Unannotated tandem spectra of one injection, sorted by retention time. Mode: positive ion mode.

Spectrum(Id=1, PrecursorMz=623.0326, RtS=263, mz_array=[623.032, 558.017, 541.008, 540.003, 477.985, 475.989, 455.981, 415.966, 413.975, 393.962], intensity_array=[100, 24, 8, 71, 24, 15, 12, 9, 9, 16])

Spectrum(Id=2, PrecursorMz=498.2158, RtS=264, mz_array=[483.284, 322.234, 321.232, 308.079, 233.043, 179.028, 177.012, 161.999, 130.024, 84.013], intensity_array=[18, 21, 100, 39, 23, 75, 47, 49, 55, 14])

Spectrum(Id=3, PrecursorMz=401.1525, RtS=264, mz_array=[399.237, 383.137, 184.054, 181.066, 161.038, 148.028, 135.018, 131.024, 103.026, 102.025], intensity_array=[11, 11, 12, 100, 17, 9, 22, 12, 9, 12])

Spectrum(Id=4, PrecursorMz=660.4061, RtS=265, mz_array=[308.080, 296.215, 295.214, 235.189, 230.079, 217.065, 216.062, 186.085, 179.029, 102.026], intensity_array=[29, 19, 69, 59, 100, 17, 85, 52, 21, 17])

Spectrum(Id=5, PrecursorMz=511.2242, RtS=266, mz_array=[509.300, 347.251, 308.079, 233.042, 231.028, 179.027, 177.012, 162.000, 131.022, 130.024], intensity_array=[32, 15, 44, 30, 16, 82, 100, 31, 16, 51])

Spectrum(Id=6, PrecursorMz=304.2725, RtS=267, mz_array=[304.271, 287.264, 286.260, 269.251, 268.249, 256.248, 250.238, 240.253, 238.237, 134.046], intensity_array=[19, 10, 34, 17, 100, 36, 33, 23, 30, 12])

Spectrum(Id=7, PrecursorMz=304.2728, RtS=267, mz_array=[286.260, 269.252, 268.249, 256.248, 250.237, 240.254, 238.236, 134.047, 107.032, 95.056], intensity_array=[37, 19, 100, 26, 35, 15, 22, 13, 12, 24])

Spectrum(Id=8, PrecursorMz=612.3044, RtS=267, mz_array=[450.338, 336.251, 335.247, 304.273, 181.060, 180.056, 152.057, 136.061, 134.046, 107.033], intensity_array=[6, 6, 23, 7, 12, 100, 7, 6, 15, 5])

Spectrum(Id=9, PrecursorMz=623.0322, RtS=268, mz_array=[623.032, 558.014, 540.004, 477.985, 475.990, 455.984, 415.968, 413.972, 393.962, 331.942], intensity_array=[100, 26, 77, 30, 17, 16, 9, 9, 17, 8])

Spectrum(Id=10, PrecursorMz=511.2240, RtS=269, mz_array=[509.334, 347.249, 329.237, 308.079, 233.042, 179.027, 177.012, 161.999, 130.024, 84.013], intensity_array=[100, 6, 4, 10, 7, 21, 13, 11, 13, 3])

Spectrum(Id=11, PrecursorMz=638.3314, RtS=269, mz_array=[459.187, 337.254, 336.251, 335.248, 286.055, 268.043, 220.019, 188.072, 121.074, 95.055], intensity_array=[4, 3, 23, 100, 3, 3, 14, 5, 3, 3])

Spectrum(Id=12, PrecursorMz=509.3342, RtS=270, mz_array=[509.334, 413.237, 347.247, 308.079, 233.042, 179.027, 177.012, 161.999, 130.024, 84.013], intensity_array=[100, 8, 7, 8, 8, 15, 10, 14, 15, 6])

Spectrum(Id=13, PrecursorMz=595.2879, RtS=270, mz_array=[336.251, 335.247, 261.208, 184.054, 173.001, 154.988, 135.092, 121.074, 98.953, 95.055], intensity_array=[27, 100, 10, 21, 8, 15, 13, 12, 9, 13])

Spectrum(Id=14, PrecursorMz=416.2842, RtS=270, mz_array=[416.284, 370.276, 157.057, 156.054, 111.046, 110.043, 95.030, 93.014, 83.029], intensity_array=[12, 3, 6, 92, 6, 100, 3, 3, 3])

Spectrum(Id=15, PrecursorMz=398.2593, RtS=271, mz_array=[301.281, 300.277, 283.269, 282.266, 265.240, 264.254, 252.253, 139.986, 98.955, 95.055], intensity_array=[16, 97, 20, 100, 19, 53, 8, 20, 8, 11])

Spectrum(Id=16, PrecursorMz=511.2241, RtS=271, mz_array=[509.332, 308.080, 234.114, 233.112, 184.052, 179.027, 177.012, 162.000, 135.094, 130.025], intensity_array=[72, 17, 18, 100, 25, 36, 24, 18, 15, 20])

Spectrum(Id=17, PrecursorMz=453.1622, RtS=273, mz_array=[453.162, 407.281, 406.278, 351.233, 192.938, 185.079, 184.053, 127.006, 119.062, 86.065], intensity_array=[100, 8, 18, 3, 3, 6, 34, 4, 5, 3])

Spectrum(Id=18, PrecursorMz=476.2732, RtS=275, mz_array=[336.252, 335.248, 304.252, 135.091, 121.074, 119.058, 109.073, 95.056, 93.039, 81.038], intensity_array=[24, 100, 5, 5, 6, 4, 7, 11, 7, 7])

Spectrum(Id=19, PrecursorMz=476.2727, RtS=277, mz_array=[336.251, 335.248, 305.255, 304.252, 261.207, 135.092, 133.076, 121.074, 107.057, 95.055], intensity_array=[26, 100, 5, 18, 6, 5, 4, 4, 4, 5])

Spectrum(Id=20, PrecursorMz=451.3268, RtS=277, mz_array=[451.327, 449.368, 356.233, 355.229, 311.246, 267.171, 227.138, 212.113, 187.103, 130.060], intensity_array=[100, 11, 2, 8, 2, 2, 6, 4, 4, 2])

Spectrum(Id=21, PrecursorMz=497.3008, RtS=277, mz_array=[472.180, 471.178, 456.215, 455.212, 453.166, 437.200, 376.276, 335.248, 194.983, 148.019], intensity_array=[14, 59, 20, 100, 25, 16, 16, 26, 12, 13])

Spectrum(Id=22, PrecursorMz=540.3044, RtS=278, mz_array=[540.301, 482.232, 481.228, 357.230, 336.252, 335.248, 184.052, 146.958, 104.078, 86.066], intensity_array=[18, 26, 100, 6, 8, 33, 16, 48, 13, 6])

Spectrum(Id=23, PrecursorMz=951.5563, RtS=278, mz_array=[478.279, 477.277, 476.273, 459.266, 458.262, 336.252, 335.248, 304.252, 261.207, 216.046], intensity_array=[4, 27, 100, 7, 27, 21, 97, 7, 6, 6])

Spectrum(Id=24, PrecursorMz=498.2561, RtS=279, mz_array=[498.253, 456.216, 455.212, 437.201, 376.275, 375.243, 335.249, 194.983, 185.057, 184.053], intensity_array=[9, 25, 100, 19, 13, 7, 28, 18, 15, 67])

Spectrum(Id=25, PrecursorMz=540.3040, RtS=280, mz_array=[540.304, 500.310, 483.235, 482.233, 481.229, 335.248, 184.053, 146.958, 104.078, 86.065], intensity_array=[14, 4, 4, 26, 100, 12, 4, 21, 39, 5])

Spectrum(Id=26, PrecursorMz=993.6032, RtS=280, mz_array=[541.310, 540.304, 520.328, 519.325, 518.322, 501.315, 500.309, 481.230, 184.053, 104.078], intensity_array=[2, 8, 6, 30, 100, 2, 5, 2, 21, 15])

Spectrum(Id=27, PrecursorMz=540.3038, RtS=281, mz_array=[540.304, 483.234, 482.232, 481.228, 437.198, 335.249, 184.054, 146.958, 104.078, 86.065], intensity_array=[12, 5, 27, 100, 3, 11, 4, 23, 36, 6])

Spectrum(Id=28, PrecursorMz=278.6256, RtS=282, mz_array=[240.083, 198.947, 192.938, 184.053, 162.924, 136.906, 124.974, 112.963, 104.078, 93.039], intensity_array=[16, 13, 17, 100, 19, 23, 15, 20, 33, 14])

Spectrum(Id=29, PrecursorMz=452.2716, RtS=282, mz_array=[313.253, 312.250, 311.246, 280.251, 237.204, 184.053, 175.102, 154.988, 135.092, 95.055], intensity_array=[3, 19, 100, 13, 4, 3, 5, 4, 4, 3])

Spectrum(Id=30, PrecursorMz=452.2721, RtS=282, mz_array=[312.250, 311.247, 281.253, 280.250, 184.053, 175.103, 154.987, 135.091, 121.074, 95.055], intensity_array=[23, 100, 4, 19, 4, 8, 5, 4, 5, 5])

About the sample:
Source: Amanita pachycolea
MS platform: impact HD
Study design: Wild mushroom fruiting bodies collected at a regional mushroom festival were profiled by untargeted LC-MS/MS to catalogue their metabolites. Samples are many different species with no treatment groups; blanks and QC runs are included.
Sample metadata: material: mushroom fruiting body tissue; extract: methanol; setting: wild collected, mushroom festival, rural
Title: Mount Pisgah Mushrooms 2019 Samples
Repository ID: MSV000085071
